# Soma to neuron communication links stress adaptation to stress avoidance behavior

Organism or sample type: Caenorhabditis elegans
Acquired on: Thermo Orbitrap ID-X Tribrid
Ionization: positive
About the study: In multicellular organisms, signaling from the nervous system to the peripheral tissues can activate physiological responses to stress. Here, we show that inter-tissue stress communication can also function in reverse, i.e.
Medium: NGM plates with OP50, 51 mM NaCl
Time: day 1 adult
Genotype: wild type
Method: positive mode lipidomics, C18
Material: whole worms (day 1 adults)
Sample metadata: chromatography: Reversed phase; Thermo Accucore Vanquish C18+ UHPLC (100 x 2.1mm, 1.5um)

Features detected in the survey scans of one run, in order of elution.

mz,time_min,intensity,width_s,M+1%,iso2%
444.3683,4.40,4.3e5,8,-,-
945.5847,4.40,1.8e5,11,104,-
421.2920,4.40,1.8e5,6,-,-
874.5802,4.40,1.8e5,18,-,-
860.5430,4.42,1.5e6,23,56,-
496.3396,4.42,9.8e5,8,-,-
355.2266,4.45,2.3e5,6,-,-
468.4045,4.45,2.1e5,8,-,-
882.5247,4.45,1.6e5,17,-,-
766.5015,4.47,6.2e5,9,54,-
822.5282,4.47,3.2e5,27,49,-
836.5432,4.50,1.8e6,29,55,-
488.3111,4.50,8.2e5,6,-,-
884.5642,4.50,4.7e5,36,-,-
646.4074,4.50,3.8e5,8,50,-
510.2908,4.50,1.6e5,105,-,-
492.3444,4.52,4.2e5,6,-,-
740.4858,4.55,6.1e5,8,43,-
784.5121,4.55,3.4e5,17,47,-
496.3396,4.57,1.4e6,6,27,-
490.3268,4.57,7.2e5,6,-,-
340.3209,4.57,3.7e5,6,-,-
1092.7183,4.57,3.0e5,21,153,-
340.3573,4.57,1.8e5,6,-,-
842.5326,4.60,1.5e6,36,49,16
382.3679,4.60,1.1e6,6,-,-
399.3104,4.60,8.0e5,8,26,-
818.5545,4.60,4.1e5,15,-,-
444.3682,4.60,4.0e5,8,-,-
728.8143,4.60,3.8e5,9,97,-
810.5276,4.60,3.8e5,33,46,-
504.5760,4.60,3.0e5,6,62,-
422.2746,4.60,2.5e5,164,-,-
676.9333,4.60,2.3e5,8,-,-
421.2923,4.60,2.0e5,6,-,-
677.9337,4.60,1.9e5,6,-,-
547.1132,4.60,1.9e5,26,-,-
546.8626,4.60,1.9e5,15,89,-
478.2644,4.60,1.6e5,158,-,-
1008.1444,4.63,1.1e6,8,121,-
854.5537,4.63,7.0e5,15,47,-
564.4020,4.63,4.2e5,8,-,-
431.3841,4.63,4.2e5,11,-,-
673.4357,4.63,2.9e5,9,-,-
474.3136,4.65,6.8e5,6,-,-
519.3710,4.65,5.1e5,6,-,-
561.4179,4.65,2.4e5,6,-,-
491.3404,4.65,1.7e5,6,-,-
742.5029,4.65,1.7e5,18,59,-
870.5486,4.68,1.3e6,17,53,-
902.3940,4.68,1.2e6,6,56,14
406.2434,4.68,5.8e5,315,21,-
885.3665,4.68,3.6e5,6,-,-
930.4250,4.68,3.5e5,6,-,-
819.5580,4.68,2.1e5,15,-,-
812.5435,4.70,4.9e5,26,51,-
802.5592,4.70,2.8e5,21,45,-
404.2641,4.73,4.8e5,316,-,-
456.4046,4.73,3.5e5,8,-,-
395.3882,4.75,2.6e5,50,29,-
786.5280,4.75,1.6e5,61,54,-
818.5328,4.78,1.2e6,14,55,-
672.4326,4.78,6.5e5,8,116,-
822.5646,4.78,3.2e5,12,46,-
923.5708,4.80,1.5e6,6,94,-
780.5169,4.80,7.3e5,11,51,-
616.0497,4.80,6.1e5,8,114,-
457.2866,4.80,2.3e5,6,-,-
846.8764,4.80,2.0e5,6,-,-
798.5277,4.83,1.1e6,14,58,-
840.5161,4.83,5.5e5,15,50,-
676.9334,4.83,3.0e5,8,86,-
708.9530,4.83,2.9e5,8,80,-
1352.8591,4.83,2.2e5,8,93,-
1137.6835,4.83,1.8e5,8,-,-
449.3373,4.85,3.5e5,17,-,-
320.2067,4.85,3.3e5,169,-,-
329.1568,4.85,3.2e5,17,-,-
385.1831,4.85,3.0e5,18,-,-
630.4121,4.85,2.6e5,6,-,-
283.1149,4.85,2.1e5,18,-,-
394.2434,4.85,2.0e5,313,-,-
415.1937,4.85,1.8e5,17,-,-
832.5695,4.88,5.9e5,12,41,-
1183.7128,4.88,5.1e5,8,76,47
592.3591,4.88,3.6e5,6,99,-
328.3209,4.88,3.6e5,8,-,-
341.1568,4.88,3.5e5,17,-,-
339.1412,4.88,2.8e5,17,-,-
803.5431,4.88,2.8e5,17,-,-
323.1463,4.88,2.8e5,20,-,-
381.1883,4.88,2.5e5,15,-,-
295.1150,4.88,2.4e5,18,-,-
858.5494,4.88,2.4e5,18,-,-
353.1569,4.88,2.4e5,15,-,-
450.2696,4.88,2.3e5,290,-,-
425.2144,4.88,2.3e5,20,-,-
357.1519,4.88,2.3e5,14,-,-
327.1413,4.88,2.2e5,26,-,-
383.1675,4.88,2.2e5,30,-,-
